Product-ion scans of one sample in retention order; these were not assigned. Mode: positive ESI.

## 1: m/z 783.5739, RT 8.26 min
{"mz_array": [146.980, 184.073, 189.020, 301.110, 301.142, 313.268, 326.304, 393.290, 394.297, 413.194, 413.262, 414.203, 414.268, 415.270, 540.466, 541.481, 621.476, 623.518, 624.502, 625.510, 665.467, 723.536],
 "intensity_array": [4, 54, 6, 4, 10, 6, 7, 43, 13, 11, 100, 5, 28, 5, 6, 5, 6, 5, 6, 5, 7, 6]}

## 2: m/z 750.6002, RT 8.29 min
{"mz_array": [184.072, 189.015, 301.135, 338.338, 413.263, 414.267, 415.277],
 "intensity_array": [10, 3, 12, 6, 100, 26, 4]}

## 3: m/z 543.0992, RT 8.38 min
{"mz_array": [135.001, 151.043, 167.055, 169.054, 184.072, 200.956, 223.063, 224.062, 225.042, 226.047, 227.044, 228.039, 240.091, 281.046, 299.061, 300.064, 301.053, 302.059, 303.057, 346.967, 543.098],
 "intensity_array": [1, 1, 1, 1, 1, 1, 2, 2, 5, 1, 3, 1, 1, 1, 4, 3, 4, 3, 1, 1, 100]}

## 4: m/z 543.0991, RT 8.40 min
{"mz_array": [134.995, 147.118, 171.094, 184.074, 200.952, 223.060, 224.069, 225.043, 226.030, 226.052, 227.040, 238.182, 264.263, 283.036, 299.058, 300.066, 301.022, 301.059, 302.062, 341.305, 484.410, 543.101],
 "intensity_array": [2, 2, 2, 2, 5, 3, 5, 6, 2, 3, 3, 2, 3, 2, 3, 4, 2, 6, 2, 2, 2, 100]}

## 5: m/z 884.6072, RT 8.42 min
{"mz_array": [158.970, 184.075, 189.092, 200.959, 206.151, 226.953, 327.217, 394.888, 395.375, 428.265, 483.330, 485.359, 486.360, 487.351, 505.234, 528.476, 653.472, 698.539, 711.536, 827.538, 882.740, 884.607],
 "intensity_array": [4, 13, 4, 5, 3, 6, 4, 3, 3, 3, 3, 24, 15, 3, 5, 3, 3, 5, 3, 4, 3, 100]}

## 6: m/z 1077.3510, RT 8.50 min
{"mz_array": [184.072, 666.483, 667.486, 725.556, 726.559, 727.562],
 "intensity_array": [5, 16, 7, 100, 44, 11]}

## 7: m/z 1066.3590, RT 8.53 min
{"mz_array": [184.073, 185.076, 666.484, 667.489, 703.573, 704.578, 705.582, 725.557, 726.561, 727.568],
 "intensity_array": [100, 6, 8, 3, 46, 20, 5, 55, 25, 7]}

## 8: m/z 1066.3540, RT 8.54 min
{"mz_array": [184.073, 185.078, 666.482, 667.489, 703.575, 704.578, 705.582, 725.556, 726.559, 727.562],
 "intensity_array": [100, 8, 9, 4, 43, 19, 5, 59, 26, 7]}

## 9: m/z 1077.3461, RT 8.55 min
{"mz_array": [666.483, 667.490, 725.556, 726.559, 727.562],
 "intensity_array": [15, 7, 100, 44, 11]}

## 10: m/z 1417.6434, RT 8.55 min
{"mz_array": [184.073, 185.075, 666.484, 703.573, 704.576, 705.583, 725.428, 725.557, 726.559, 727.566, 886.638, 1406.151, 1406.996, 1407.152, 1408.154, 1409.159],
 "intensity_array": [90, 3, 4, 100, 43, 12, 3, 46, 18, 6, 4, 22, 4, 22, 11, 3]}

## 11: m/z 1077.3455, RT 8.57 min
{"mz_array": [666.480, 667.482, 725.553, 726.558, 727.560],
 "intensity_array": [17, 9, 100, 44, 11]}

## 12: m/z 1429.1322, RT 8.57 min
{"mz_array": [666.476, 725.554, 726.558, 727.561, 1429.130],
 "intensity_array": [6, 100, 45, 12, 37]}

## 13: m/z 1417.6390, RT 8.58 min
{"mz_array": [184.072, 185.077, 666.482, 703.572, 704.575, 705.579, 725.554, 726.560, 727.562, 886.648, 1406.148, 1407.155, 1408.146, 1409.163],
 "intensity_array": [84, 4, 4, 100, 46, 10, 45, 20, 5, 3, 23, 21, 11, 3]}

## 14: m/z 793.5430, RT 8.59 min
{"mz_array": [125.002, 146.983, 184.071, 502.498, 521.497, 542.489, 543.493, 544.494, 613.476, 666.479, 667.483, 668.401, 668.484, 725.382, 725.552, 726.557, 727.558],
 "intensity_array": [3, 26, 33, 5, 3, 94, 43, 11, 5, 100, 39, 3, 7, 4, 67, 33, 8]}

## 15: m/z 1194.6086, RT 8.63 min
{"mz_array": [184.072, 666.481, 667.478, 725.370, 725.553, 726.562, 727.472, 727.563],
 "intensity_array": [4, 12, 4, 4, 100, 40, 3, 14]}

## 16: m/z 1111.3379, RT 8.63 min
{"mz_array": [184.073, 666.481, 667.483, 703.565, 725.383, 725.559, 726.433, 726.561, 727.561],
 "intensity_array": [12, 17, 6, 4, 5, 100, 3, 42, 15]}

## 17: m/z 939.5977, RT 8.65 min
{"mz_array": [184.075, 219.178, 415.170, 416.162, 527.304, 528.294, 529.290, 542.481, 661.402, 666.488, 667.439, 667.496, 725.540, 726.470, 726.566, 935.435, 935.486, 935.560, 936.515, 936.565, 937.539, 939.593],
 "intensity_array": [3, 1, 1, 1, 1, 1, 1, 1, 1, 3, 1, 1, 3, 1, 2, 1, 1, 3, 3, 2, 3, 100]}

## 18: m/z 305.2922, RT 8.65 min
{"mz_array": [95.059, 96.072, 106.062, 107.063, 108.067, 109.075, 121.073, 122.089, 123.088, 136.099, 137.106, 174.129, 178.147, 205.169, 222.101, 234.210, 276.259, 277.267, 278.266, 288.272, 303.291, 305.293],
 "intensity_array": [14, 1, 1, 1, 2, 1, 1, 1, 1, 2, 2, 1, 1, 1, 1, 1, 1, 2, 1, 1, 1, 100]}

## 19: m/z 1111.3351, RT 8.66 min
{"mz_array": [184.074, 542.496, 666.480, 667.471, 725.363, 725.558, 726.560, 727.563],
 "intensity_array": [6, 3, 14, 3, 4, 100, 48, 12]}

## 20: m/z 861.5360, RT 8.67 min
{"mz_array": [146.978, 149.058, 184.074, 415.168, 416.174, 471.243, 472.230, 520.500, 527.286, 542.328, 542.491, 543.492, 544.476, 583.367, 666.328, 666.477, 667.482, 668.497, 725.401, 725.557, 726.554, 727.573],
 "intensity_array": [20, 4, 24, 18, 7, 12, 5, 5, 10, 5, 68, 24, 5, 6, 9, 62, 40, 7, 5, 100, 35, 9]}

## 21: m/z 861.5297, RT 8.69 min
{"mz_array": [146.981, 184.070, 185.077, 441.291, 542.323, 542.490, 543.494, 544.488, 666.480, 667.348, 667.411, 667.484, 668.497, 722.553, 725.372, 725.467, 725.554, 726.463, 726.553, 727.564, 803.463, 859.161],
 "intensity_array": [25, 27, 5, 9, 6, 100, 28, 5, 95, 5, 8, 37, 11, 8, 5, 14, 80, 5, 31, 14, 5, 5]}

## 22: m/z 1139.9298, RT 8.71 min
{"mz_array": [146.983, 184.073, 542.489, 543.488, 666.484, 667.490, 668.440, 725.390, 725.555, 726.561, 727.564],
 "intensity_array": [3, 13, 18, 4, 48, 16, 3, 3, 100, 48, 13]}

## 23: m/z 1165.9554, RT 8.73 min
{"mz_array": [542.492, 543.489, 666.485, 667.485, 668.492, 725.555, 726.558, 727.565],
 "intensity_array": [9, 4, 47, 17, 3, 100, 45, 13]}

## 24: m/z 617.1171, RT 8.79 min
{"mz_array": [223.063, 224.063, 225.041, 226.045, 227.036, 228.028, 281.053, 283.044, 285.008, 287.003, 299.061, 300.059, 301.059, 302.058, 355.066, 356.073, 357.065, 358.064, 375.078, 615.404, 615.489, 617.118],
 "intensity_array": [5, 2, 6, 2, 2, 1, 1, 1, 1, 1, 5, 4, 6, 2, 2, 2, 5, 2, 1, 5, 1, 100]}

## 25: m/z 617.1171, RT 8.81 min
{"mz_array": [167.054, 223.062, 224.065, 225.043, 226.013, 226.044, 227.040, 228.039, 281.058, 283.044, 285.006, 287.009, 299.059, 300.060, 301.059, 302.059, 303.042, 355.067, 356.070, 357.069, 358.069, 617.116],
 "intensity_array": [1, 6, 3, 6, 1, 3, 4, 1, 1, 1, 1, 2, 8, 6, 10, 3, 1, 2, 3, 4, 2, 100]}

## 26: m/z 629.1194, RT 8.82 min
{"mz_array": [168.056, 169.057, 223.060, 225.016, 225.048, 226.048, 227.033, 287.001, 299.061, 300.054, 301.056, 302.058, 349.174, 355.064, 356.067, 357.062, 370.061, 560.228, 571.362, 627.171, 627.425, 629.118],
 "intensity_array": [3, 2, 5, 3, 6, 4, 3, 3, 13, 8, 6, 4, 2, 3, 3, 3, 2, 2, 3, 4, 3, 100]}

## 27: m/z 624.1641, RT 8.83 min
{"mz_array": [167.054, 223.060, 225.044, 285.003, 299.060, 300.057, 355.065, 393.964, 475.991, 477.988, 540.004, 558.017, 622.030],
 "intensity_array": [3, 7, 9, 4, 14, 4, 4, 4, 5, 10, 15, 5, 100]}

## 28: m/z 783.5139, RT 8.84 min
{"mz_array": [120.968, 146.981, 164.010, 184.073, 185.075, 542.382, 542.491, 543.413, 543.494, 544.491, 645.478, 646.482, 666.478, 667.484, 668.484, 725.408, 725.554, 726.514, 726.563, 727.564, 743.462],
 "intensity_array": [5, 14, 8, 100, 16, 6, 54, 3, 25, 6, 9, 4, 55, 22, 4, 5, 45, 7, 23, 5, 4]}

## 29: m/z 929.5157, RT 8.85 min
{"mz_array": [146.980, 184.078, 469.318, 470.319, 485.352, 486.369, 542.488, 543.488, 666.335, 666.474, 667.381, 667.484, 668.483, 725.415, 725.555, 726.444, 726.564, 727.563, 793.541, 927.689],
 "intensity_array": [8, 4, 6, 4, 10, 4, 21, 10, 5, 55, 4, 27, 4, 5, 100, 4, 36, 13, 3, 3]}

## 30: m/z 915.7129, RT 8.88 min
{"mz_array": [329.172, 449.354, 450.353, 469.233, 469.333, 470.344, 471.360, 485.336, 542.488, 543.499, 666.479, 667.466, 725.562, 726.503, 726.562, 727.561, 912.598, 912.649, 913.656],
 "intensity_array": [4, 11, 7, 8, 100, 36, 5, 3, 11, 3, 23, 3, 20, 4, 10, 4, 5, 4, 8]}

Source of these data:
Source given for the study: animalia
MS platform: maXis
Preparation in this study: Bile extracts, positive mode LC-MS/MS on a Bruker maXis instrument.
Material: bile
Method: positive mode LC-MS/MS, maXis
Study: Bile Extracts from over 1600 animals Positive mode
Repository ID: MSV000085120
